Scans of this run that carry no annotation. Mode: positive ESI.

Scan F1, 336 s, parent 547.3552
249.9863 3
251.8220 2
362.2928 3
371.2559 7
462.0864 3
465.0087 3
466.2263 2
473.2479 2
475.1212 10
485.2832 4
487.2463 24
488.2532 5
489.2936 4
502.4635 4
503.3471 5
505.0027 2
515.2139 2
528.6407 18
529.3741 100
530.3603 63
531.1971 3
537.7109 13
538.4749 30

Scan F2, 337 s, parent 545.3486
125.9687 10
149.0047 20
177.1486 20
183.9303 78
282.3046 34
317.3027 45
345.1759 22
356.0557 21
359.2892 21
373.4349 14
418.0192 20
446.0770 60
462.8672 35
474.2202 61
485.0436 16
486.5125 38
487.3194 100
489.2363 30
492.1723 39
525.1754 52
526.3404 49
527.2329 75
528.4279 42
529.3192 16
536.6569 23

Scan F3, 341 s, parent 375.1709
263.0468 54
264.0503 3
319.1092 100
320.1131 7
375.1721 63

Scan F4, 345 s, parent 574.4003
212.1142 3
276.0762 3
291.3157 2
292.1746 5
303.2625 3
340.1363 2
431.0875 4
432.2627 4
435.4348 3
441.2977 3
446.9768 5
455.2494 11
481.2430 4
485.3260 3
487.2896 26
488.3883 45
489.4131 7
514.2097 8
515.3338 6
516.3240 8
529.4501 10
537.7063 4
538.3546 4
544.8114 7
555.4400 18
556.3515 100
557.2841 38
565.7665 26

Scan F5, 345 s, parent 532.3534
319.1102 4
375.1720 100
431.2345 88
487.2971 31
532.3543 5

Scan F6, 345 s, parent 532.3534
431.2220 24
487.2553 100
487.9867 2

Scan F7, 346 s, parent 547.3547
475.1899 11
475.8796 2
487.3108 5
488.2706 5
528.4835 11
529.4092 27
530.4230 16
538.2281 100
538.9110 14

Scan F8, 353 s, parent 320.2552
263.0434 100
264.0308 32

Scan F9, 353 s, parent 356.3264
199.1343 6
208.1784 7
210.9181 8
212.9314 13
214.1334 5
220.1214 13
227.1208 16
228.0948 5
239.0467 14
244.0823 7
253.0587 7
256.3106 6
269.1788 29
272.2659 18
282.1322 19
283.0633 21
288.2105 5
290.2849 5
299.1597 12
300.1425 11
301.0044 7
313.9953 5
315.0585 12
318.3842 31
320.2863 13
337.1696 18
338.2722 100
339.2876 33

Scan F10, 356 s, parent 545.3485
135.0708 4
184.0897 23
185.0570 17
186.0645 11
367.2557 4
418.4322 4
447.1926 7
483.2950 14
484.1909 7
489.4531 9
509.3022 5
510.3795 3
525.7072 48
526.4001 100
527.3673 55
529.1618 3

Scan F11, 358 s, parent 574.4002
208.0944 4
209.9544 3
335.3082 3
337.3700 5
369.3087 3
431.2915 6
432.1903 2
435.5026 3
445.4380 4
455.2299 19
472.3493 6
473.2570 5
474.2103 3
481.3915 18
487.3016 59
488.3058 100
489.1861 7
506.0943 4
515.3619 8
516.1342 4
527.3818 2
529.3602 4
537.3452 4
539.3479 3
556.4412 18
557.4677 6
559.0732 5
566.3233 4

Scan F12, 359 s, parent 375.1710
263.0466 49
319.1090 100
375.1719 62

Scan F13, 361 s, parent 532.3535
319.1088 5
375.1718 100
431.2343 82
487.2968 30
532.3547 6

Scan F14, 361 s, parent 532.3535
431.1835 24
487.2426 100
487.9003 3

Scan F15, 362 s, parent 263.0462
81.0708 8
95.1144 9
113.1355 2
121.0507 7
123.0748 9
133.1585 4
135.0993 9
137.1045 3
149.1146 13
151.1080 3
161.1497 6
163.1630 7
165.1702 7
167.2129 2
177.1373 4
179.2069 5
189.2038 3
203.0542 4
207.2420 3
245.2205 100

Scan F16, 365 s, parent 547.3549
184.1812 3
269.1147 2
281.3156 3
307.2789 3
309.2998 2
348.0114 6
371.2151 3
377.1311 3
462.9305 4
485.0037 4
486.7163 5
487.3854 22
488.2662 6
489.3078 13
490.2071 4
491.2588 9
503.0425 7
506.8623 4
511.2215 5
514.9389 2
528.6146 24
529.4031 100
530.3847 88
538.4589 5
539.1284 3

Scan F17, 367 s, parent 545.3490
167.9554 13
184.0877 36
185.2339 6
227.2274 8
284.1115 5
318.1627 7
345.1984 6
346.1690 9
351.3132 5
433.0229 8
444.7570 5
462.5166 9
475.5430 5
483.2704 100
484.2656 95
485.1303 12
486.4695 7
487.3177 16
488.2365 6
489.1656 12
501.0805 13
503.2716 5
513.4980 8
514.7001 5
515.3391 6
526.3478 28
527.4100 46
536.3270 7

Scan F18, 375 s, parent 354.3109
102.9668 29
115.9987 61
175.1331 18
197.1941 5
211.0170 8
240.2748 7
251.1101 6
252.1809 5
255.1914 7
262.3286 6
265.2114 8
267.0772 12
279.2616 6
280.2111 13
294.1604 16
295.1013 11
296.1024 27
297.0544 16
298.1368 9
308.2737 39
309.2467 12
310.1501 18
312.1612 9
313.0264 8
322.1866 6
326.1987 8
336.2096 100
337.2790 40

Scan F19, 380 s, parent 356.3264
116.0871 4
181.1125 7
199.2190 5
227.1729 28
243.2787 5
255.1146 5
258.2810 3
265.2726 7
266.1536 6
268.0883 7
269.1508 4
279.2953 10
281.2826 8
293.2801 3
296.1270 7
298.1888 10
299.1860 5
300.3744 6
309.3844 9
311.3092 3
313.1106 5
314.1806 7
320.2653 100
321.3647 7
326.6731 4
337.2326 12
338.2895 35
339.2946 95

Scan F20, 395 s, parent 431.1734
159.0454 4
213.1082 3
215.1154 18
223.0689 4
241.1820 15
243.1533 6
271.1580 39
279.0802 19
291.7589 2
318.9834 18
320.8852 4
335.1362 100
353.1407 7
375.0791 94
413.2753 4

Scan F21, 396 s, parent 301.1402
111.0432 4
127.0058 2
140.1185 3
143.1729 2
151.1917 2
173.1538 16
185.1253 3
198.1937 2
212.2094 2
227.2491 3
229.2798 5
242.1828 3
245.1026 15
247.2863 4
249.1660 3
255.2759 18
257.0906 4
263.1931 3
265.3315 37
273.3152 2
282.3094 30
283.2921 100
284.1333 9
285.1588 2

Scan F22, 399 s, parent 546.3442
104.1067 36
105.1100 8
124.9996 3
184.0733 100
185.0768 26
186.0775 5
527.3325 13
528.3346 5
546.3451 4

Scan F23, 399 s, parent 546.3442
184.1135 23
185.0713 6
527.3862 100
528.2789 11

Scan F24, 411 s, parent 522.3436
104.1067 38
105.1100 12
184.0732 100
185.0767 35
186.0775 21
461.2021 2
503.3322 4
504.3340 9
522.3447 18

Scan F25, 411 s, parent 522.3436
184.0378 34
185.0440 11
186.0032 4
461.1508 3
502.2932 3
503.3325 100
504.3011 65

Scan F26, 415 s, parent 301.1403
161.1983 9
165.0905 3
171.1846 5
173.1875 3
213.1165 3
227.2094 13
228.2827 39
229.1901 7
245.0231 30
257.0383 3
259.2021 6
265.2944 11
280.3346 9
282.2758 100
283.2874 42
284.1827 4
290.8354 6

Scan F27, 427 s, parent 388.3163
129.0938 4
138.1642 2
160.1898 4
218.2619 3
229.2759 3
259.2530 3
269.1515 8
307.2877 7
328.1381 6
331.2568 2
332.1419 4
342.1932 6
343.2752 15
345.2701 3
347.2358 35
352.3750 2
365.2543 4
370.2225 27
371.2343 100
380.3691 3
386.1254 3

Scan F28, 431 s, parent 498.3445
184.0520 88
185.0056 31
186.0798 13
478.4012 3
479.2909 100
480.2943 61

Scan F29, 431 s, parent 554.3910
104.1066 100
163.0159 11
181.0264 10
184.0738 21
187.2289 7
200.0592 6
239.1805 6
240.0999 34
242.0163 13
255.2321 46
258.0184 8
260.0300 10
284.0143 13
298.0144 13
304.7487 6
362.4052 6
462.2814 11
477.2948 9
494.2713 20
495.2962 10
498.2270 35
510.3176 6
518.3100 8
532.8925 6
536.2697 8
541.5442 6

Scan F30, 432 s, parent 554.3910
240.0911 2
255.2288 2
283.9056 2
297.9083 3
313.2571 3
326.2197 2
494.2410 7
495.2612 6
496.3946 100
498.1099 8
518.3385 10
519.3864 5
524.3947 2
535.1960 6
536.3129 27
537.5033 22
545.6606 3

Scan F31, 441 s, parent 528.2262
241.1419 5
313.2078 2
322.1361 3
377.0866 4
378.1995 12
387.2542 30
433.1081 3
448.2120 4
466.2737 3
467.2188 2
469.2503 3
472.1575 12
484.3288 3
498.7564 7
510.2769 100
511.3706 3

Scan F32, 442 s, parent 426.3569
139.1743 2
144.1567 3
149.1922 3
153.1991 3
157.1134 7
177.2042 3
191.2271 2
195.2226 4
209.2258 3
213.1849 3
227.1591 7
241.1992 11
247.2732 18
255.1935 17
265.2839 33
269.1996 21
283.2225 26
297.1940 25
311.2401 21
325.2457 6
367.2920 100
367.9858 3

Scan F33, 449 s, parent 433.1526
159.0789 3
215.1319 10
223.0664 8
244.9753 10
271.1981 5
279.0914 27
321.0117 26
335.1853 35
377.0939 100
433.1471 22

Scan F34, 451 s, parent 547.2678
184.0164 33
293.2184 2
487.3192 3
491.3009 9
528.3821 100
529.3752 55
530.3589 6

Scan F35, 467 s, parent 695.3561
184.0822 22
258.1995 9
307.9451 12
397.3475 8
424.3544 22
439.0936 19
451.1487 21
507.9863 5
556.2559 9
561.3272 7
592.6970 13
599.3777 25
619.5984 7
621.3776 12
636.5748 7
637.4973 6
639.0635 15
649.4326 9
657.0298 63
659.1470 100
660.2375 43
662.4284 11
669.4031 7
673.2526 8
677.3106 11
678.6994 26
686.4283 34
687.1609 9

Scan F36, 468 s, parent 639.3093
526.2102 3
581.5771 18
582.3429 100
583.1818 33

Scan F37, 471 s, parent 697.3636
184.0360 11
240.0910 6
255.2377 5
309.3325 4
325.2063 12
326.2587 4
411.1525 4
473.3802 6
480.3390 4
491.3819 5
573.5675 4
599.5388 5
634.4650 4
636.2935 15
637.2925 99
638.3949 16
639.5018 26
640.6343 6
641.3285 8
658.5222 13
659.3389 100
660.3401 15
669.3289 12
673.0374 5
678.5696 12
679.5444 25
680.6016 14
688.4647 41

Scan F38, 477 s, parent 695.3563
307.2103 42
334.0180 37
339.1713 10
378.0988 23
435.2127 18
439.1905 48
501.3872 8
509.3429 22
518.3491 10
544.2737 19
572.3196 21
591.9836 23
597.2260 26
609.3937 9
622.2690 27
629.1971 22
636.6296 48
637.5861 12
658.3692 45
659.3010 100
659.9295 30
662.3641 13
665.4553 20
677.5101 44
678.7013 21

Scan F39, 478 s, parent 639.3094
337.0244 2
338.0277 3
339.0287 2
393.0853 4
394.0894 8
395.0923 7
471.1224 3
525.1796 2
526.1819 16
527.1859 33
582.2449 20
583.2484 100
639.3124 16

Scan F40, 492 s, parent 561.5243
246.1835 8
247.1710 3
263.1876 9
264.2397 17
265.2201 8
280.2213 50
281.2441 100
282.2244 51
421.4330 3
542.4365 5
543.3956 10
544.4271 2

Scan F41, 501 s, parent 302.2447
301.1443 14
302.1443 13
302.1913 1
302.2454 100
302.3101 3
302.3329 1
302.3503 1

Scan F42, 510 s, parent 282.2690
128.1070 13
222.2306 19
246.2294 80
247.2327 33
264.2399 100
265.2421 40

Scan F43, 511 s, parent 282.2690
185.1841 2
222.2147 3
245.3022 3
246.2514 40
247.2541 11
264.2617 100
265.2139 28

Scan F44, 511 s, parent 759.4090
105.8470 2
123.0043 2
133.0860 8
164.9206 18
184.0734 20
214.1838 2
241.0627 6
245.0940 10
281.0497 3
282.0493 4
283.2629 60
284.2662 16
301.1610 2
302.2470 2
312.8272 2
371.1971 6
401.2081 100
479.3406 8
487.2775 4
546.3557 5
565.8398 2
583.7277 3
639.4525 9
645.2874 3
661.4377 13
677.4078 7
701.3554 42
736.1797 2

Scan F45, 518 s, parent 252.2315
67.0588 7
86.1012 8
95.0746 14
111.0414 14
124.1112 10
137.1213 16
138.1302 15
139.1077 6
141.1806 13
142.0578 7
151.0512 22
155.1121 7
159.1083 10
174.9735 8
178.0786 6
191.9284 13
193.2132 33
195.1925 14
206.1992 9
208.1334 9
209.1152 11
210.0616 18
215.2563 12
216.2475 13
224.0724 17
233.0886 61
234.2184 100
235.1718 12

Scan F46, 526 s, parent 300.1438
168.1407 4
188.0284 3
195.1583 2
225.1726 3
240.1812 9
242.1544 3
258.1950 3
263.9507 3
272.1732 9
281.1297 4
282.2423 31
283.2808 100

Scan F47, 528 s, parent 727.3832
120.8376 18
164.9205 47
171.1599 16
184.0731 100
220.7701 16
267.3319 18
275.2642 20
377.1978 50
395.6914 17
573.4122 64
642.4125 28
667.3679 34
669.3251 44
710.4770 25
718.3334 21

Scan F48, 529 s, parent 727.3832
377.1623 17
447.4670 12
470.2325 10
471.1500 19
573.5168 67
574.4420 24
575.3821 11
606.8263 10
607.6921 9
609.3728 10
628.5909 31
629.5505 15
641.5398 35
642.4043 21
645.3634 23
651.4587 9
666.3718 19
667.4226 54
668.6367 49
669.4386 100
689.4761 12
691.3183 43
708.5920 15
709.3817 35
710.5298 40
715.7679 16
718.3033 11
727.3918 100

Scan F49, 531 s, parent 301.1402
245.0778 1
301.1414 100

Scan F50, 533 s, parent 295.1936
125.1478 3
139.1437 5
143.0360 4
149.1591 4
161.1682 5
169.1491 3
171.2052 6
174.1678 3
179.1656 3
183.1184 5
185.1812 3
199.2189 7
211.2095 4
213.1029 6
221.2700 10
225.2614 6
235.1732 5
239.3003 4
241.2640 4
245.2967 10
249.0629 7
251.1896 3
253.1933 2
259.1949 14
263.2317 69
267.1126 3
277.2308 100
278.2719 7

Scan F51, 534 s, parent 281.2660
114.0718 2
128.1094 3
135.1375 2
142.1884 3
148.9792 4
151.1400 3
156.1517 4
163.1812 3
165.1602 5
166.1555 2
170.1272 3
175.1038 3
179.2173 4
184.1852 4
221.2757 4
245.2267 44
246.2307 34
263.2600 100
264.2306 81

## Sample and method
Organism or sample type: Homo sapiens
Preparation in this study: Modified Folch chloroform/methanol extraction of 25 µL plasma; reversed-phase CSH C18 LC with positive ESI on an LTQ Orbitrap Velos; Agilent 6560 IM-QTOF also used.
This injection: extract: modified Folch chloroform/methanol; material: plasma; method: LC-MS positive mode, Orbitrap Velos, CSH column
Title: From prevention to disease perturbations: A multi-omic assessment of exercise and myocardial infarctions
